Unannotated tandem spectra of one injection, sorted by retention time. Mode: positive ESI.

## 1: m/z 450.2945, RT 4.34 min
110.071 10.19
114.066 11.88
156.072 10.69
173.129 10.53
271.200 11.55
404.296 15.28
441.206 9.84
448.234 11.38
448.285 13.42
450.296 100.00

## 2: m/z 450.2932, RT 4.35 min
136.061 5.46
146.053 6.66
156.074 7.12
245.091 5.27
404.284 7.50
419.268 6.57
447.276 7.77
448.224 8.05
448.275 25.54
450.294 100.00

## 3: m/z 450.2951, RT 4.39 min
110.072 16.43
140.071 9.66
144.101 9.66
156.074 13.31
329.103 8.40
430.224 8.53
447.273 17.19
448.238 11.54
448.274 35.64
450.295 100.00

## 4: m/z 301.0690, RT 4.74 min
133.065 9.89
145.064 8.00
209.108 8.63
258.049 26.32
259.053 8.21
281.119 14.94
286.047 24.43
287.134 7.37
299.098 9.69
301.066 100.00

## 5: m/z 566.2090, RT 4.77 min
409.211 9.78
427.213 39.89
428.209 9.04
445.224 43.07
446.231 14.72
463.231 8.39
525.178 21.72
543.190 100.00
544.193 10.91
564.321 11.37

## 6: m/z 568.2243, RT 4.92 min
393.208 25.90
411.219 47.56
429.231 34.57
430.235 11.93
447.243 27.34
509.191 10.87
527.199 58.89
528.199 11.69
545.210 100.00
546.210 18.92

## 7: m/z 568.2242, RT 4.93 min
393.208 26.81
411.220 43.85
412.223 13.70
429.228 31.32
447.239 15.91
509.192 14.83
527.197 57.91
528.198 12.46
545.207 100.00
546.211 22.24

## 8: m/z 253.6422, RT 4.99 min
133.105 45.33
146.167 33.35
148.128 49.33
150.078 33.35
160.066 41.34
175.039 42.68
207.061 100.00
237.153 38.67
245.141 46.68
246.148 60.01

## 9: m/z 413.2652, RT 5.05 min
117.068 23.18
168.150 19.74
276.195 21.46
388.914 23.18
393.272 24.46
403.206 27.91
411.200 36.06
411.232 28.32
411.298 29.61
413.268 100.00

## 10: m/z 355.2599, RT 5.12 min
133.101 58.41
135.113 100.00
141.087 41.56
173.135 98.87
207.111 42.68
213.149 49.44
216.135 55.04
318.155 42.68
322.193 59.54
353.215 80.86

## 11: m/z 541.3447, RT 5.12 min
148.061 27.00
150.095 12.88
356.274 13.06
439.290 23.44
457.300 23.07
469.301 13.06
538.310 14.49
538.344 20.94
539.342 18.07
541.348 100.00

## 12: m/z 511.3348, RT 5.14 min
150.090 13.89
151.075 9.69
413.267 21.47
439.295 32.32
440.305 11.58
457.301 36.74
493.331 17.69
494.326 10.63
509.298 14.11
511.339 100.00

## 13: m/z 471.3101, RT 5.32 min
147.118 65.82
159.114 65.82
161.133 71.24
175.147 100.00
187.147 88.33
355.264 79.98
429.254 64.16
447.241 73.73
465.248 81.69
471.314 100.00

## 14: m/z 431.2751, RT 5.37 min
83.055 6.23
109.102 7.38
133.100 6.11
159.115 7.38
329.216 6.74
355.262 14.64
373.275 7.25
429.259 34.47
429.310 15.39
431.276 100.00

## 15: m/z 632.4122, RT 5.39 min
355.263 13.26
356.267 4.90
373.277 9.70
429.227 15.84
430.230 6.43
447.242 39.09
448.242 12.78
465.253 9.41
605.393 5.72
632.412 100.00

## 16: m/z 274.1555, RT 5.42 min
195.142 15.62
211.111 21.09
215.122 34.38
223.113 15.23
224.126 100.00
233.121 20.31
242.136 21.48
256.157 16.41
263.150 15.62
272.156 20.70

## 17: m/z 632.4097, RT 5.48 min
145.031 11.13
169.095 12.21
191.179 11.35
233.088 12.42
429.231 12.85
432.203 15.20
447.238 34.47
492.212 18.85
596.420 10.28
632.412 100.00

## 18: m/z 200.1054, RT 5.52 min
110.975 12.66
176.006 7.46
176.024 12.01
176.969 5.84
177.959 17.53
187.080 9.42
188.089 9.09
189.793 9.42
200.104 100.00

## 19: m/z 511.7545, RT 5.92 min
120.076 9.55
123.119 19.92
425.092 9.35
455.361 10.57
481.079 24.18
500.034 9.35
500.245 100.00
500.742 20.12
508.346 9.96
509.303 14.03

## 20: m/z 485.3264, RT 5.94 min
121.100 33.50
159.118 38.35
219.134 52.44
227.145 33.01
253.198 33.98
439.328 42.24
449.301 52.93
467.318 50.00
483.286 34.96
485.332 100.00

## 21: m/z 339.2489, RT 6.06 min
99.017 6.76
115.039 5.29
147.084 6.47
162.999 5.00
180.098 7.50
202.131 5.00
265.125 7.50
275.157 6.76
330.676 5.15
339.248 100.00

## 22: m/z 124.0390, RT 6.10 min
104.974 4.08
124.038 100.00

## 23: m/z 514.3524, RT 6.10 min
431.247 8.87
449.255 6.04
467.274 4.77
484.341 5.77
485.348 2.36
495.261 7.13
511.309 2.81
511.372 2.50
512.338 17.65
514.352 100.00

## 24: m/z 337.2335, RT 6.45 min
93.074 10.29
149.092 9.50
189.068 9.76
242.135 14.77
265.151 16.63
297.163 11.61
303.237 10.29
317.222 10.82
335.219 51.17
337.233 100.00

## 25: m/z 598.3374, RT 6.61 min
162.054 46.92
163.055 3.73
190.048 18.25
208.059 100.00
209.062 9.86
355.263 23.18
356.269 5.76
562.310 5.99
580.332 3.87
598.343 4.70

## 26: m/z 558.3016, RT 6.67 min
122.058 9.39
158.081 32.93
176.092 33.23
285.242 100.00
286.247 11.54
486.250 10.46
504.266 68.60
522.291 13.38
540.298 16.15
558.305 88.33

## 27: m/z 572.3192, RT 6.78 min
220.033 11.54
274.069 19.01
299.258 100.00
300.260 14.58
518.281 30.30
547.290 7.48
553.379 5.83
569.376 9.25
570.292 10.27
572.318 60.21

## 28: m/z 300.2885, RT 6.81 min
81.069 65.01
83.084 98.72
223.134 57.48
226.145 48.77
229.158 52.51
269.111 59.99
280.258 100.00
281.262 57.48
282.275 69.98
284.304 51.23

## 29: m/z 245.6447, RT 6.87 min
120.012 21.30
124.087 18.35
161.128 24.26
170.076 19.53
177.083 26.64
202.165 28.39
216.129 24.26
225.133 100.00
234.138 46.14
235.874 18.93

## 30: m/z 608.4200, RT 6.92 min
357.278 72.56
358.280 14.28
395.227 8.80
413.234 20.07
417.251 10.45
431.244 23.38
449.257 51.81
450.261 15.47
467.268 14.05
608.419 100.00

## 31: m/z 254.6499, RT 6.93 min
93.070 11.05
121.098 8.48
137.057 8.87
209.047 9.86
216.122 12.03
225.132 100.00
233.133 11.44
234.140 83.25
243.143 29.39
246.148 15.98

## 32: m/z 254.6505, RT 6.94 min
95.086 15.45
123.114 17.66
151.075 14.20
177.089 22.08
184.088 20.51
225.130 100.00
234.133 58.06
237.142 14.20
243.140 17.66
246.146 29.66

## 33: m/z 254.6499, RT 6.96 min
149.137 18.44
151.041 11.70
153.059 12.05
184.090 22.34
197.108 11.70
216.130 17.72
225.133 39.01
234.139 100.00
237.077 12.41
237.135 14.89

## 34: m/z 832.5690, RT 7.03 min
268.263 4.08
299.256 35.82
300.261 7.76
357.276 8.21
383.292 3.23
422.267 7.40
437.193 8.89
440.276 100.00
441.279 22.19
442.282 3.34

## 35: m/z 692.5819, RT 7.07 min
252.267 13.87
264.267 8.06
282.278 100.00
283.256 3.68
283.283 22.16
300.290 94.87
301.296 17.09
302.298 4.83
357.279 3.16
690.459 3.45

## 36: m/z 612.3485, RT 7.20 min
158.083 32.40
176.091 21.86
220.037 14.87
300.083 38.28
337.274 64.70
538.287 14.76
556.304 45.29
557.309 14.10
610.336 100.00
612.345 85.79

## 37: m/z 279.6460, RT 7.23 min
86.098 25.47
136.930 30.31
162.945 32.13
172.952 26.07
184.073 90.94
205.160 29.71
216.980 31.53
225.083 35.17
240.097 100.00
258.126 29.11

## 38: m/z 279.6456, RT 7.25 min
86.096 67.12
104.107 84.22
123.116 65.81
125.000 48.68
144.858 48.68
149.013 73.70
240.102 100.00
257.111 44.74
264.271 65.81
274.994 44.74

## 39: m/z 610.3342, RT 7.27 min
122.060 15.81
158.082 38.60
176.100 20.47
337.269 66.06
479.287 24.18
556.308 31.40
607.370 16.28
608.316 16.98
608.425 15.34
610.333 100.00

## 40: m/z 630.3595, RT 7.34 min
193.157 4.20
235.115 5.09
300.077 11.52
301.078 6.79
313.268 5.27
405.277 4.28
561.343 5.09
612.302 4.91
628.394 7.41
630.363 100.00

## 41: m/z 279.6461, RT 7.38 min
104.107 67.45
112.993 95.21
118.920 63.88
158.032 44.58
162.947 53.03
167.045 61.45
172.961 59.06
184.076 100.00
210.965 57.85
276.792 48.21

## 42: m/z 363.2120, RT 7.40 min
135.114 6.59
137.044 6.59
163.144 3.63
220.174 4.43
323.226 4.09
324.286 3.74
345.313 4.20
361.235 38.35
361.304 4.43
363.210 100.00

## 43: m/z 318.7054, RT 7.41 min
176.154 17.82
239.146 20.85
259.132 19.93
283.156 49.54
295.163 35.96
306.175 28.71
307.197 100.00
307.700 74.02
315.194 46.22
316.703 24.77

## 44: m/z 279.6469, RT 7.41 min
85.101 37.33
104.104 43.99
110.100 41.33
139.029 46.66
154.091 42.68
184.076 100.00
199.967 56.01
223.087 38.67
225.117 43.99
235.046 43.99

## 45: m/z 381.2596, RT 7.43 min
84.082 34.16
130.086 19.01
167.992 9.92
271.202 10.74
342.197 10.74
353.201 9.64
363.208 14.33
379.271 17.91
379.334 30.30
381.262 100.00

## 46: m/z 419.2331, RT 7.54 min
158.094 12.61
205.194 13.07
313.249 16.05
358.202 12.84
386.198 59.62
401.218 81.64
402.216 14.22
417.303 12.84
417.351 14.67
419.230 100.00

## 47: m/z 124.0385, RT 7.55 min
80.046 8.92
82.065 3.99
83.055 7.51
84.960 10.57
90.950 3.99
113.961 7.04
124.037 100.00

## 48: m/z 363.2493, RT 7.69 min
107.084 6.10
135.116 6.35
137.061 5.48
163.153 5.85
245.229 12.08
263.239 14.32
281.245 18.31
327.287 57.03
328.292 6.35
363.250 100.00

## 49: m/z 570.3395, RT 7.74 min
122.059 48.27
140.070 19.04
158.080 50.73
176.090 35.33
220.033 19.62
276.061 17.55
516.305 100.00
517.318 21.40
535.328 13.15
570.341 72.27

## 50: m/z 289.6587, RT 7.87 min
83.086 72.36
101.062 65.97
109.105 61.73
131.001 74.45
201.052 76.60
210.974 61.73
225.143 70.21
233.070 65.97
261.041 100.00
277.108 63.82

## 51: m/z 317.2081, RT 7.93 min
83.072 11.46
264.137 11.15
276.737 11.15
277.217 11.15
297.296 14.01
305.183 13.70
314.193 11.79
315.188 17.52
315.306 13.70
317.211 100.00

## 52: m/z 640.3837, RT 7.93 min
76.077 10.16
279.228 4.25
300.083 50.88
301.083 6.08
313.272 6.42
337.280 3.47
492.212 4.43
623.376 3.47
637.409 5.73
640.379 100.00

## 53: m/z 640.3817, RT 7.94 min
76.077 9.30
300.084 56.69
301.082 3.45
306.316 5.67
321.241 2.98
322.251 3.39
622.384 4.56
637.427 3.56
638.400 4.62
640.384 100.00

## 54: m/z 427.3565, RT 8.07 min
123.043 34.94
145.100 36.24
175.147 87.35
189.161 52.43
205.157 45.86
221.190 36.68
233.185 59.39
337.205 59.39
409.349 100.00
425.323 52.43

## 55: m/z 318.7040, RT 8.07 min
148.048 12.31
154.989 13.06
247.155 23.86
256.163 22.36
303.706 12.56
306.188 100.00
306.689 18.85
307.188 14.07
315.196 51.76
315.693 19.85

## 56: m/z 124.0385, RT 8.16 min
84.965 3.84
124.039 100.00

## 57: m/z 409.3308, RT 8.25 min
123.044 57.28
136.041 46.88
148.061 23.96
353.136 37.16
389.298 29.17
391.316 100.00
407.273 34.38
407.350 32.98
407.360 33.33
409.333 46.19

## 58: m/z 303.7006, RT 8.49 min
97.989 9.59
133.103 10.74
201.163 12.23
260.169 22.64
281.196 9.59
291.173 13.39
292.192 100.00
292.694 51.56
293.194 16.70
299.676 9.59

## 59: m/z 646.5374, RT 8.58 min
317.065 3.11
323.263 2.46
324.247 3.11
324.287 30.44
325.290 2.75
346.134 2.03
346.269 100.00
347.273 20.17
609.473 2.07

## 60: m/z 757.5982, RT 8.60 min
121.103 13.50
177.162 17.60
203.181 11.85
283.261 100.00
284.266 17.32
423.360 26.10
424.367 13.73
439.320 22.73
441.370 74.17
442.376 20.40

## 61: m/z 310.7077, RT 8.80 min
97.991 23.22
238.145 26.64
249.168 40.26
266.151 22.91
287.692 26.32
292.261 26.32
299.200 100.00
299.701 41.48
306.197 30.03
308.206 31.27

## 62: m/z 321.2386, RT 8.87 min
118.967 2.81
175.149 3.51
182.985 2.25
230.977 2.60
233.186 2.67
262.228 2.67
291.190 2.46
299.175 2.95
319.224 2.67
321.237 100.00

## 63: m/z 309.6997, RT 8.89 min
119.085 6.79
239.155 10.31
248.156 26.88
286.689 13.66
287.180 7.15
298.192 100.00
298.693 42.43
299.199 10.05
307.191 31.23
307.700 21.00

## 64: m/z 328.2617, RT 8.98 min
131.087 10.99
199.151 8.27
248.162 8.56
297.187 10.80
298.191 43.97
298.694 14.98
307.196 18.09
311.230 12.16
326.375 100.00
328.265 21.59

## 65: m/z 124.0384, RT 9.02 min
123.054 20.65
123.091 14.40
124.039 100.00
124.087 59.52

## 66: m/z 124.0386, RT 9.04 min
123.055 20.09
123.088 3.39
124.038 100.00
124.088 74.80

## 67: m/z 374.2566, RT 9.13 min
131.001 12.38
149.008 8.79
167.022 5.29
206.124 10.30
243.134 5.34
263.234 11.02
319.193 8.40
337.204 23.07
355.208 5.88
374.257 100.00

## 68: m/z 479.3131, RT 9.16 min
89.060 4.96
175.144 3.12
308.332 4.90
326.337 2.62
327.197 2.62
394.326 2.29
439.364 8.64
440.369 6.19
477.314 4.79
479.312 100.00

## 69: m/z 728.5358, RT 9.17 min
243.141 4.64
337.204 7.73
374.257 51.86
374.760 29.42
375.260 4.66
377.265 100.00
378.267 17.30
551.396 26.46
551.901 19.46
552.396 9.55

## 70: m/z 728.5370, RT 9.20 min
319.192 2.54
337.204 8.03
374.256 40.48
374.759 17.92
375.259 4.73
377.264 100.00
378.268 19.03
551.397 26.17
551.898 18.55
552.400 5.73

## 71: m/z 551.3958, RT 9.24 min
197.119 15.69
206.124 10.93
243.146 7.84
319.188 7.69
337.204 27.73
338.208 6.13
374.257 100.00
374.760 49.61
375.261 11.00
551.401 13.75

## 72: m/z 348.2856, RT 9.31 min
179.158 6.64
209.103 5.86
221.178 8.40
231.181 5.67
235.109 8.40
290.113 6.25
328.746 8.79
333.284 6.25
337.198 6.84
348.288 100.00

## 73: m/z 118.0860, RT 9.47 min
94.944 7.17
118.086 100.00

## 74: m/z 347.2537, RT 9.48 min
121.101 8.51
151.090 7.26
159.115 7.47
179.144 6.64
187.126 6.23
200.108 6.02
210.157 7.68
333.302 5.81
345.236 12.04
347.258 100.00

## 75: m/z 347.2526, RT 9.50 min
109.104 5.13
112.027 6.70
123.078 5.58
133.099 6.48
153.986 6.03
179.149 5.13
223.166 5.13
324.174 5.13
345.240 10.49
347.255 100.00

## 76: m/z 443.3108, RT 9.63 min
135.117 4.36
151.074 5.17
193.155 3.68
203.175 5.05
394.353 3.99
440.358 4.74
441.295 5.92
441.335 4.92
441.378 5.67
443.312 100.00

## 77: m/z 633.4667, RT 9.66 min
135.116 4.93
337.225 5.67
349.268 4.18
350.265 4.93
353.269 8.83
630.438 6.04
630.495 4.93
631.346 5.39
631.450 5.95
633.468 100.00

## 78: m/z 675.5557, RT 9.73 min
223.048 4.50
290.162 3.57
345.235 5.74
347.258 5.58
349.270 100.00
350.276 18.38
672.420 4.81
672.461 7.14
673.400 5.58
673.466 7.21

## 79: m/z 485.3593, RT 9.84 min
140.062 3.73
197.083 9.23
204.075 3.73
221.084 3.91
321.273 28.96
322.292 5.15
482.362 16.97
482.516 3.82
483.376 50.63
485.359 100.00

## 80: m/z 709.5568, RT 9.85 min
349.269 87.35
350.273 67.92
351.240 2.93
351.278 9.38
353.265 78.12
354.269 16.53
379.218 2.95
379.281 100.00
380.283 22.06
381.286 7.44

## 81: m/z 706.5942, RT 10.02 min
184.072 8.41
349.271 29.66
350.302 100.00
351.303 25.85
379.279 46.46
380.286 7.46
703.575 3.49
704.571 3.51

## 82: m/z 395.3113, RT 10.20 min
84.043 2.68
131.089 2.77
133.097 2.68
134.834 3.11
187.027 2.60
193.147 2.60
305.202 2.51
337.199 2.42
393.296 3.37
395.312 100.00

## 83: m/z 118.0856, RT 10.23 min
76.932 10.96
118.086 100.00

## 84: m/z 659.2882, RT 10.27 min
339.291 6.35
340.293 5.06
345.211 3.43
347.257 3.94
582.244 5.23
639.519 3.54
655.447 3.94
656.408 4.56
657.471 5.74
659.289 100.00

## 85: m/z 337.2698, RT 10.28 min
184.974 6.89
185.133 6.89
196.141 7.36
204.135 5.94
205.054 6.18
213.942 5.94
248.877 7.13
335.252 10.45
335.322 9.03
337.272 100.00

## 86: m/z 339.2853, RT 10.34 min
121.101 1.96
279.238 2.56
283.161 2.09
294.734 2.16
303.712 2.16
331.216 2.90
337.110 2.97
337.212 3.58
337.268 77.88
339.284 100.00

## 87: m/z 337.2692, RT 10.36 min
173.051 2.22
181.028 1.53
283.276 1.69
285.727 1.79
320.111 2.58
331.215 1.85
335.207 2.00
335.247 2.16
335.302 2.06
337.270 100.00

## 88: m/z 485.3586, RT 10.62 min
151.025 2.31
204.104 3.22
231.132 2.73
408.332 2.66
468.324 2.52
482.258 3.36
482.363 5.81
483.274 4.48
483.342 62.45
485.360 100.00

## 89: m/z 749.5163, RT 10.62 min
311.296 3.49
337.232 5.73
352.285 3.74
391.277 3.86
435.268 7.35
436.270 3.61
747.439 4.61
747.474 5.36
747.568 4.43
749.517 100.00

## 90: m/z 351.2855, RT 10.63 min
349.269 100.00
351.284 99.76

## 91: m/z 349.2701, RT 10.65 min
307.251 0.51
327.873 0.81
347.165 0.69
347.258 1.21
349.269 100.00

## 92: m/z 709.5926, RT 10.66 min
349.269 80.76
350.273 24.17
351.284 100.00
352.289 18.91
353.293 3.54
381.297 11.58
382.300 4.74
383.242 2.83
706.587 2.35
707.507 7.04

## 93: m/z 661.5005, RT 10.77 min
167.083 3.41
337.232 15.43
347.250 3.55
366.201 3.41
381.294 3.19
658.417 4.42
658.460 9.64
658.505 5.65
659.487 13.40
661.500 100.00

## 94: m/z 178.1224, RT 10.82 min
91.053 5.15
119.053 10.94
121.064 8.80
135.923 4.93
135.952 5.15
155.937 3.43
178.120 100.00

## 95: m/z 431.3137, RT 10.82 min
151.073 6.79
155.141 6.15
181.055 5.83
216.137 6.47
231.152 9.22
411.370 6.79
414.348 14.23
428.368 7.60
429.372 5.99
431.312 100.00

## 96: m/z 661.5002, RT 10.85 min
337.233 53.42
338.240 9.29
339.241 1.74
347.254 15.05
348.262 5.17
658.479 3.35
659.389 1.46
659.488 2.49
661.499 100.00

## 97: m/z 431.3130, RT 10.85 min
125.880 4.01
137.097 3.35
146.808 3.54
165.091 4.19
187.089 3.92
210.193 3.63
353.257 4.57
429.320 3.92
429.363 5.13
431.311 100.00

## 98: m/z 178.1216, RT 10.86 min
104.054 8.70
119.049 34.79
120.048 7.24
135.064 6.88
137.104 10.87
153.937 6.88
178.119 100.00

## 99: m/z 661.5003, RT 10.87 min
337.233 65.92
338.236 9.01
347.255 10.09
348.259 3.34
658.475 2.08
659.484 4.30
661.500 100.00

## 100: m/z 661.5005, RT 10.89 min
337.232 54.59
337.767 1.21
338.237 8.31
347.257 11.11
348.255 2.75
658.471 4.46
659.478 2.89
659.553 1.56
661.502 100.00

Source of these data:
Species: Mus musculus
Acquired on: maXis
Antibiotics: none
Material: feces
Method: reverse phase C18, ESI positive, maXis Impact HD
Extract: ethanol-water (9:1)
Time: 2 months
Treatment: normal chow diet
Strain: C57Bl/6
Project: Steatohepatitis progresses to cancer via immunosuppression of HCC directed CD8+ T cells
